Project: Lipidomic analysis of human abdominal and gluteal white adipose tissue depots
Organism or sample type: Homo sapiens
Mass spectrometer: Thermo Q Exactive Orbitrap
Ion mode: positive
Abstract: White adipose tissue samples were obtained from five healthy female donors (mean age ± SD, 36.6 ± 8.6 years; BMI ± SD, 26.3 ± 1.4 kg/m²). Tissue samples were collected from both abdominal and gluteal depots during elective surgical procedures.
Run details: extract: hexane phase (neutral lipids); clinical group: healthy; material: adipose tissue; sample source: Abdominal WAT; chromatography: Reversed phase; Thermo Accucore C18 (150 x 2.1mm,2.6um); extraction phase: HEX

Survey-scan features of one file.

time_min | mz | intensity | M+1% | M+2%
17.14 | 390.3222 | 1.6e5 | - | -
17.18 | 937.7245 | 1.1e6 | 68 | 29
17.18 | 844.7058 | 8.0e5 | 60 | -
17.18 | 850.7499 | 5.9e5 | 59 | -
17.18 | 833.6628 | 5.5e5 | 60 | -
17.18 | 281.2479 | 3.0e5 | - | -
17.18 | 259.1327 | 1.7e5 | - | -
17.23 | 852.7075 | 4.5e5 | 50 | -
17.23 | 795.7230 | 3.1e5 | - | -
17.23 | 769.7029 | 3.0e5 | - | -
17.23 | 883.7775 | 2.9e5 | - | -
17.23 | 277.2167 | 2.8e5 | - | -
17.23 | 365.1061 | 2.1e5 | - | -
17.23 | 396.3675 | 1.9e5 | - | -
17.27 | 826.6908 | 1.2e6 | 56 | -
17.27 | 942.8099 | 8.4e5 | 64 | -
17.27 | 810.7151 | 5.8e5 | 35 | -
17.27 | 828.5953 | 5.0e5 | 50 | -
17.27 | 801.5743 | 4.8e5 | - | -
17.27 | 878.7220 | 3.5e5 | 58 | -
17.27 | 879.5893 | 3.2e5 | - | -
17.27 | 882.7752 | 3.0e5 | - | -
17.27 | 941.7990 | 3.0e5 | - | -
17.27 | 600.4689 | 1.7e5 | - | -
17.31 | 493.4258 | 1.6e6 | 38 | -
17.31 | 790.7534 | 1.4e6 | - | -
17.31 | 863.6336 | 1.3e6 | 59 | -
17.31 | 738.6066 | 1.1e6 | - | -
17.31 | 549.4886 | 9.5e5 | 37 | -
17.31 | 934.8065 | 7.0e5 | 64 | -
17.31 | 738.7499 | 5.7e5 | - | -
17.31 | 408.3692 | 2.8e5 | - | -
17.31 | 729.5205 | 2.8e5 | - | -
17.36 | 465.3943 | 1.1e6 | 45 | -
17.36 | 601.5202 | 6.4e5 | - | -
17.36 | 447.2789 | 4.5e5 | - | -
17.36 | 853.6071 | 2.9e5 | - | -
17.36 | 540.4481 | 2.5e5 | - | -
17.36 | 658.5108 | 2.0e5 | - | -
17.36 | 465.3620 | 1.8e5 | - | -
17.40 | 439.3787 | 1.6e6 | 22 | -
17.40 | 495.4416 | 1.5e6 | 31 | -
17.40 | 808.7032 | 1.4e6 | 60 | -
17.40 | 547.4727 | 1.1e6 | 35 | -
17.40 | 880.7380 | 9.0e5 | - | -
17.40 | 712.5807 | 8.8e5 | - | -
17.40 | 782.6877 | 6.5e5 | 62 | -
17.40 | 880.6288 | 5.1e5 | 73 | -
17.40 | 251.2009 | 4.4e5 | - | -
17.40 | 936.7663 | 4.3e5 | - | -
17.40 | 332.3316 | 2.6e5 | - | -
17.40 | 905.6081 | 2.3e5 | - | -
17.45 | 930.8120 | 1.0e6 | 62 | -
17.45 | 816.8112 | 1.0e6 | 57 | -
17.45 | 854.6092 | 4.3e5 | 62 | -
17.45 | 821.7435 | 3.8e5 | - | -
17.45 | 847.7497 | 3.8e5 | - | -
17.45 | 900.8027 | 3.1e5 | - | -
17.45 | 453.3259 | 1.8e5 | - | -
17.45 | 459.3020 | 1.7e5 | - | -
17.49 | 889.6507 | 1.6e6 | - | -
17.49 | 491.4103 | 1.3e6 | 37 | -
17.49 | 523.4726 | 9.8e5 | 30 | -
17.49 | 575.5047 | 9.3e5 | 37 | -
17.49 | 545.4585 | 4.9e5 | - | -
17.49 | 879.6219 | 4.9e5 | - | -
17.49 | 827.5902 | 3.3e5 | - | -
17.49 | 973.5952 | 2.9e5 | - | -
17.49 | 907.6409 | 2.8e5 | - | -
17.49 | 604.5389 | 2.1e5 | - | -
17.53 | 816.6053 | 8.5e5 | - | -
17.53 | 868.7865 | 6.5e5 | - | -
17.53 | 932.8273 | 5.7e5 | 66 | -
17.53 | 816.5817 | 4.5e5 | - | -
17.53 | 599.5045 | 4.1e5 | - | -
17.53 | 852.7634 | 3.8e5 | - | -
17.53 | 853.7677 | 3.5e5 | 46 | -
17.53 | 995.7880 | 3.2e5 | - | -
17.58 | 968.7709 | 1.8e6 | 68 | -
17.58 | 799.6833 | 8.4e5 | - | -
17.58 | 858.7185 | 6.5e5 | - | -
17.58 | 880.7940 | 5.0e5 | 64 | -
17.58 | 283.2636 | 3.1e5 | - | -
17.58 | 379.2521 | 2.1e5 | - | -
17.62 | 863.6918 | 1.2e6 | 69 | -
17.62 | 909.7528 | 9.0e5 | - | -
17.62 | 957.6383 | 4.1e5 | - | -
17.62 | 327.3819 | 3.8e5 | - | -
17.62 | 724.6124 | 1.6e5 | - | -
17.66 | 517.4285 | 6.6e5 | 28 | -
17.66 | 905.7458 | 4.1e5 | - | -
17.66 | 904.7415 | 3.9e5 | - | -
17.66 | 1025.6238 | 2.4e5 | - | -
17.71 | 1128.3152 | 1.5e6 | 106 | -
17.71 | 868.8286 | 8.9e5 | - | -
17.71 | 887.6494 | 7.8e5 | - | -
17.71 | 868.8094 | 6.3e5 | - | -
17.71 | 906.6419 | 4.6e5 | - | -
17.71 | 859.6797 | 4.6e5 | 59 | -
17.71 | 309.2274 | 2.8e5 | - | -
17.75 | 825.7002 | 4.9e5 | - | -
17.75 | 773.6649 | 4.6e5 | 77 | -
17.75 | 932.6548 | 3.4e5 | - | -
17.75 | 625.2368 | 1.9e5 | - | -
17.79 | 878.7798 | 1.4e6 | 59 | -
17.79 | 842.6569 | 1.1e6 | 46 | -
17.79 | 774.7326 | 4.2e5 | - | -
17.79 | 942.6859 | 3.7e5 | - | -
17.79 | 597.4882 | 3.1e5 | - | -
17.79 | 408.3688 | 3.0e5 | - | -
17.79 | 551.5036 | 2.3e5 | - | -
17.79 | 739.6296 | 2.2e5 | - | -
17.79 | 326.2332 | 2.0e5 | - | -
17.84 | 861.6405 | 1.2e6 | 50 | -
17.84 | 913.6677 | 1.1e6 | 58 | -
17.84 | 967.6986 | 1.0e6 | 47 | 24
17.84 | 895.8254 | 8.9e5 | - | -
17.84 | 253.2166 | 3.1e5 | - | -
17.84 | 261.2216 | 2.4e5 | - | -
17.84 | 403.2333 | 2.3e5 | - | -
17.84 | 291.2533 | 2.3e5 | - | -
17.84 | 931.6534 | 2.0e5 | - | -
17.88 | 418.2442 | 1.2e6 | - | -
17.88 | 269.2115 | 6.6e5 | - | -
17.88 | 748.7167 | 5.4e5 | - | -
17.88 | 891.7082 | 3.7e5 | - | -
17.88 | 967.8144 | 2.4e5 | - | -
17.88 | 634.8771 | 2.3e5 | - | -
17.88 | 328.0816 | 1.9e5 | - | -
17.92 | 773.6055 | 7.4e5 | 50 | -
17.92 | 604.5387 | 3.3e5 | - | -
17.92 | 488.8737 | 2.8e5 | - | -
17.92 | 957.6692 | 2.7e5 | - | -
17.92 | 647.4580 | 2.5e5 | - | -
17.92 | 772.2769 | 2.2e5 | - | -
17.97 | 825.6386 | 8.9e5 | 47 | 24
17.97 | 965.7015 | 8.6e5 | 65 | -
17.97 | 420.8860 | 3.0e5 | - | -
17.97 | 878.7336 | 2.5e5 | - | -
17.97 | 966.8128 | 2.2e5 | - | -
17.97 | 414.2702 | 2.1e5 | - | -
17.97 | 288.9222 | 1.9e5 | - | -
17.97 | 531.4087 | 1.9e5 | - | -
18.01 | 799.6247 | 9.7e5 | 40 | 20
18.01 | 939.7404 | 6.1e5 | 55 | -
18.01 | 885.6939 | 4.5e5 | 62 | -
18.01 | 973.8023 | 3.6e5 | - | -
18.01 | 352.8977 | 2.5e5 | - | -
18.01 | 481.4258 | 2.2e5 | - | -
18.01 | 958.7897 | 1.7e5 | - | -
18.05 | 868.6708 | 9.2e5 | - | -
18.05 | 776.7514 | 7.0e5 | 54 | -
18.05 | 312.3628 | 6.3e5 | - | -
18.05 | 851.6531 | 4.7e5 | 72 | -
18.05 | 895.6849 | 4.3e5 | - | -
18.05 | 975.7410 | 4.0e5 | 56 | -
18.05 | 877.6710 | 3.5e5 | - | -
18.05 | 747.5904 | 3.5e5 | - | -
18.05 | 341.3054 | 2.7e5 | - | -
18.05 | 294.9391 | 2.6e5 | - | -
18.05 | 935.7875 | 2.1e5 | - | -
18.05 | 365.1056 | 1.9e5 | - | -
18.05 | 537.5364 | 1.8e5 | - | -
18.10 | 994.7850 | 1.1e6 | 76 | -
18.10 | 902.7199 | 1.1e6 | - | -
18.10 | 859.7226 | 8.6e5 | - | -
18.10 | 913.7255 | 7.7e5 | 65 | -
18.10 | 958.6753 | 3.7e5 | 74 | -
18.10 | 984.6871 | 2.5e5 | - | -
18.10 | 380.3376 | 1.9e5 | - | -
18.10 | 340.3577 | 1.7e5 | - | -
18.14 | 910.7473 | 1.2e6 | 68 | -
18.14 | 939.6855 | 8.7e5 | 53 | -
18.14 | 273.1677 | 3.8e5 | - | -
18.14 | 371.1630 | 3.7e5 | - | -
18.14 | 436.3430 | 2.8e5 | - | -
18.14 | 738.6273 | 2.3e5 | - | -
18.14 | 343.1317 | 2.1e5 | - | -
18.19 | 887.7105 | 1.1e6 | 67 | -
18.19 | 802.7667 | 7.4e5 | 60 | -
18.19 | 873.7430 | 3.4e5 | - | -
18.19 | 951.7949 | 2.9e5 | - | -
18.19 | 1009.6703 | 1.9e5 | - | -
18.19 | 852.7200 | 1.8e5 | - | -
18.23 | 951.7395 | 1.4e6 | 60 | -
18.23 | 941.6941 | 1.1e6 | 72 | -
18.23 | 849.7748 | 5.4e5 | - | -
18.23 | 993.7108 | 3.0e5 | - | -
18.23 | 453.3257 | 2.1e5 | - | -
18.27 | 884.7309 | 1.1e6 | 86 | -
18.27 | 997.8054 | 4.3e5 | - | -
18.27 | 305.3036 | 3.2e5 | - | -
18.27 | 419.2476 | 3.0e5 | - | -
18.27 | 354.2853 | 2.3e5 | - | -
18.27 | 530.4062 | 1.9e5 | - | -
18.32 | 932.8293 | 1.5e6 | - | -
18.32 | 933.8334 | 1.4e6 | - | -
18.32 | 932.7725 | 1.4e6 | 91 | -
18.32 | 548.4768 | 1.3e6 | - | -
18.32 | 1070.3515 | 1.2e6 | - | -
18.32 | 603.5338 | 7.0e5 | - | -
18.32 | 938.7830 | 6.9e5 | - | -
18.32 | 570.4587 | 4.3e5 | - | -
18.32 | 646.3804 | 3.8e5 | - | -
18.36 | 775.6844 | 7.9e5 | - | -
18.40 | 918.6837 | 9.1e5 | - | -
18.40 | 496.4214 | 3.5e5 | - | -
18.45 | 849.7571 | 5.7e5 | - | -
18.49 | 577.5189 | 1.5e6 | - | -
18.49 | 996.8004 | 9.1e5 | - | -
18.49 | 902.8179 | 5.8e5 | - | -
18.53 | 827.7098 | 1.4e6 | - | -
18.53 | 818.5977 | 1.4e6 | - | -
18.53 | 545.4577 | 1.3e6 | 47 | -
18.53 | 263.2370 | 5.7e5 | - | -
18.58 | 285.2428 | 4.8e5 | - | -
18.62 | 599.5035 | 1.7e6 | 52 | -
18.62 | 512.4160 | 5.2e5 | - | -
18.66 | 587.5541 | 1.6e6 | - | -
18.66 | 395.3640 | 1.1e6 | - | -
18.66 | 761.6038 | 7.5e5 | - | -
18.71 | 828.7185 | 9.7e5 | - | -
18.71 | 604.5817 | 6.6e5 | - | -
18.75 | 879.7439 | 1.5e6 | - | -
18.75 | 926.8115 | 1.3e6 | - | -
18.75 | 845.6346 | 1.1e6 | - | -
18.75 | 846.8298 | 9.2e5 | - | -
18.75 | 779.6973 | 6.4e5 | - | -
18.75 | 474.3071 | 4.6e5 | - | -
18.79 | 355.2845 | 4.4e5 | - | -
18.79 | 452.3945 | 3.4e5 | - | -
18.84 | 915.6808 | 6.6e5 | - | -
18.84 | 684.4897 | 4.7e5 | - | -
18.84 | 664.4551 | 4.1e5 | - | -
18.84 | 251.0471 | 3.2e5 | - | -
18.88 | 870.8944 | 1.0e6 | - | -
18.88 | 802.6998 | 5.7e5 | - | -
18.88 | 544.4580 | 4.3e5 | - | -
18.88 | 496.4219 | 3.2e5 | - | -
18.92 | 752.6740 | 1.1e6 | - | -
18.92 | 810.7402 | 6.6e5 | - | -
18.92 | 309.2062 | 3.9e5 | - | -
18.97 | 921.6777 | 9.9e5 | - | -
18.97 | 597.4877 | 7.5e5 | - | -
18.97 | 638.5743 | 5.0e5 | - | -
18.97 | 512.4161 | 3.2e5 | - | -
18.97 | 613.5614 | 3.1e5 | - | -
19.01 | 941.7033 | 1.5e6 | - | -
19.01 | 942.6989 | 1.4e6 | - | -
19.01 | 446.2757 | 1.3e6 | 29 | -
19.01 | 535.4733 | 5.6e5 | - | -
19.01 | 507.4418 | 5.3e5 | - | -
19.01 | 876.7571 | 4.5e5 | - | -
19.01 | 584.5271 | 3.5e5 | - | -
19.01 | 259.1543 | 3.0e5 | - | -
19.01 | 399.2514 | 2.4e5 | - | -
19.06 | 853.6680 | 1.3e6 | 53 | -
19.06 | 313.1436 | 5.7e5 | - | -
19.06 | 314.2693 | 3.8e5 | - | -
19.06 | 865.7615 | 3.7e5 | - | -
19.06 | 556.4439 | 3.4e5 | - | -
19.10 | 946.8400 | 9.8e5 | 72 | -
19.10 | 905.6962 | 8.4e5 | - | -
19.10 | 481.4255 | 4.2e5 | - | -
19.10 | 281.2477 | 4.0e5 | - | -
19.10 | 452.3954 | 3.5e5 | - | -
19.10 | 329.0055 | 3.4e5 | - | -
19.10 | 369.1256 | 2.8e5 | - | -
19.14 | 879.6854 | 1.6e6 | 60 | -
19.14 | 827.6571 | 1.1e6 | 78 | -
19.14 | 509.4579 | 7.4e5 | - | -
19.14 | 561.4882 | 6.6e5 | - | -
19.14 | 940.7976 | 6.6e5 | - | -
19.14 | 931.7010 | 4.9e5 | - | -
19.14 | 273.1676 | 3.4e5 | - | -
19.18 | 995.7286 | 1.1e6 | 55 | -
19.18 | 976.8291 | 9.2e5 | - | -
19.18 | 383.2042 | 3.6e5 | - | -
19.23 | 923.8857 | 1.7e6 | - | -
19.23 | 998.8158 | 1.5e6 | 75 | 56
19.23 | 452.3227 | 8.5e5 | - | -
19.23 | 942.8090 | 5.5e5 | - | -
19.23 | 570.4594 | 4.6e5 | - | -
19.23 | 327.0085 | 4.3e5 | - | -
19.23 | 424.3640 | 4.1e5 | - | -
19.27 | 922.7117 | 1.7e6 | - | -
19.27 | 894.8073 | 1.0e6 | - | -
19.32 | 339.2899 | 5.7e5 | - | -
19.32 | 286.2380 | 3.7e5 | - | -
19.36 | 327.2537 | 3.2e5 | - | -
19.45 | 574.4925 | 1.4e6 | - | -
19.45 | 804.7171 | 1.2e6 | - | -
19.62 | 313.2742 | 7.7e5 | - | -
19.75 | 551.5049 | 1.1e6 | - | -
19.79 | 975.8175 | 1.5e6 | - | -
19.79 | 871.9412 | 1.2e6 | - | -
19.79 | 261.2216 | 3.6e5 | - | -
19.84 | 295.2272 | 6.8e5 | - | -
19.97 | 899.6705 | 8.9e5 | - | -
19.97 | 293.2117 | 4.1e5 | - | -
19.97 | 589.5210 | 3.9e5 | - | -
20.01 | 835.6776 | 1.5e6 | - | -
20.01 | 868.6893 | 1.1e6 | - | -
20.01 | 855.6865 | 1.0e6 | 65 | -
20.01 | 804.7434 | 7.7e5 | - | -
20.01 | 908.7141 | 7.1e5 | - | -
20.01 | 508.3859 | 6.5e5 | - | -
20.01 | 819.7319 | 5.8e5 | - | -
20.01 | 311.2228 | 4.6e5 | - | -
20.06 | 781.7125 | 1.6e6 | - | -
20.06 | 535.4733 | 1.2e6 | 40 | -
20.06 | 752.7165 | 9.1e5 | - | -
20.06 | 942.8129 | 8.6e5 | - | -
20.06 | 516.4273 | 6.6e5 | - | -
20.06 | 587.5050 | 5.2e5 | - | -
20.10 | 601.5195 | 1.6e6 | - | -
20.10 | 509.4577 | 1.6e6 | - | -
20.10 | 933.7144 | 1.4e6 | - | -
20.10 | 561.4891 | 1.1e6 | - | -
20.10 | 612.5568 | 6.7e5 | - | -
20.10 | 378.2494 | 6.1e5 | - | -
20.10 | 362.2262 | 3.8e5 | - | -
20.14 | 563.5039 | 1.7e6 | 56 | -
20.14 | 906.7946 | 1.3e6 | - | -
20.14 | 829.6672 | 1.1e6 | - | -
20.14 | 843.7364 | 1.0e6 | - | -
20.14 | 962.8171 | 9.8e5 | - | -
20.14 | 792.7113 | 7.2e5 | - | -
20.14 | 297.2431 | 5.7e5 | - | -
20.14 | 596.4383 | 5.2e5 | - | -
20.14 | 438.3798 | 4.7e5 | - | -
20.14 | 394.3534 | 4.6e5 | - | -
20.14 | 464.3598 | 4.2e5 | - | -
20.14 | 279.1597 | 4.0e5 | - | -
20.19 | 997.7432 | 1.2e6 | - | -
20.19 | 963.8179 | 1.0e6 | 51 | -
20.19 | 818.7260 | 7.5e5 | - | -
20.19 | 272.2593 | 6.5e5 | - | -
20.19 | 452.3231 | 6.4e5 | - | -
20.19 | 552.4118 | 5.8e5 | - | -
20.19 | 305.3038 | 3.7e5 | - | -
20.19 | 286.2384 | 3.6e5 | - | -
20.23 | 924.9262 | 1.8e6 | - | -
20.23 | 998.7519 | 1.3e6 | - | -
20.23 | 537.4887 | 1.2e6 | - | -
20.23 | 446.2757 | 1.2e6 | - | -
20.23 | 917.7552 | 9.3e5 | - | -
20.23 | 1002.8456 | 8.4e5 | - | -
20.23 | 263.2374 | 3.5e5 | - | -
20.23 | 420.3333 | 3.2e5 | - | -
20.27 | 625.5208 | 4.7e5 | - | -
20.40 | 870.7055 | 9.3e5 | - | -
20.49 | 831.7435 | 1.7e6 | - | -
20.49 | 930.8387 | 1.1e6 | - | -
20.53 | 869.7041 | 1.3e6 | - | -
20.67 | 873.9554 | 1.5e6 | - | -
20.67 | 875.0781 | 1.0e6 | - | -
20.67 | 579.5290 | 4.7e5 | - | -
20.71 | 601.4669 | 5.5e5 | - | -
20.75 | 822.6517 | 1.5e6 | - | -
20.75 | 843.6881 | 8.1e5 | - | -
20.80 | 263.2374 | 6.1e5 | - | -
20.84 | 900.6827 | 1.4e6 | - | -
20.88 | 848.9276 | 1.2e6 | - | -
20.88 | 804.7467 | 1.1e6 | 59 | -
20.93 | 869.7016 | 1.6e6 | 68 | -
20.93 | 313.2740 | 8.6e5 | - | -
20.93 | 817.6721 | 7.3e5 | - | -
20.93 | 495.4417 | 6.6e5 | - | -
20.97 | 361.2226 | 1.4e6 | - | -
20.97 | 921.7277 | 1.3e6 | - | -
20.97 | 269.2115 | 5.4e5 | - | -
20.97 | 279.2324 | 4.6e5 | - | -
21.01 | 976.8342 | 1.3e6 | - | -
21.01 | 956.7763 | 8.2e5 | - | -
21.01 | 955.7731 | 8.1e5 | - | -
21.01 | 452.3230 | 6.9e5 | - | -
21.06 | 847.7594 | 1.5e6 | - | -
21.06 | 438.3796 | 6.4e5 | - | -
21.06 | 508.3856 | 4.3e5 | - | -
21.10 | 935.7300 | 1.6e6 | 57 | -
21.10 | 864.7068 | 9.6e5 | - | -
21.10 | 794.7234 | 8.6e5 | 71 | -
21.10 | 947.7368 | 7.1e5 | - | -
21.10 | 964.8316 | 6.1e5 | - | -
21.10 | 612.5573 | 6.1e5 | - | -
21.15 | 391.2847 | 1.5e6 | 32 | -
21.15 | 919.7726 | 1.4e6 | - | -
21.15 | 1004.8642 | 1.2e6 | - | -
21.15 | 818.7614 | 8.8e5 | - | -
21.15 | 956.8485 | 7.7e5 | - | -
21.15 | 482.4061 | 5.5e5 | - | -
21.15 | 488.3955 | 5.2e5 | - | -
21.15 | 638.5724 | 4.9e5 | - | -
21.15 | 378.2492 | 4.7e5 | - | -
21.15 | 526.4320 | 4.5e5 | - | -
21.19 | 857.7019 | 1.6e6 | - | -
21.19 | 957.7880 | 1.4e6 | 65 | -
21.19 | 910.7340 | 1.1e6 | - | -
21.19 | 591.5353 | 7.6e5 | - | -
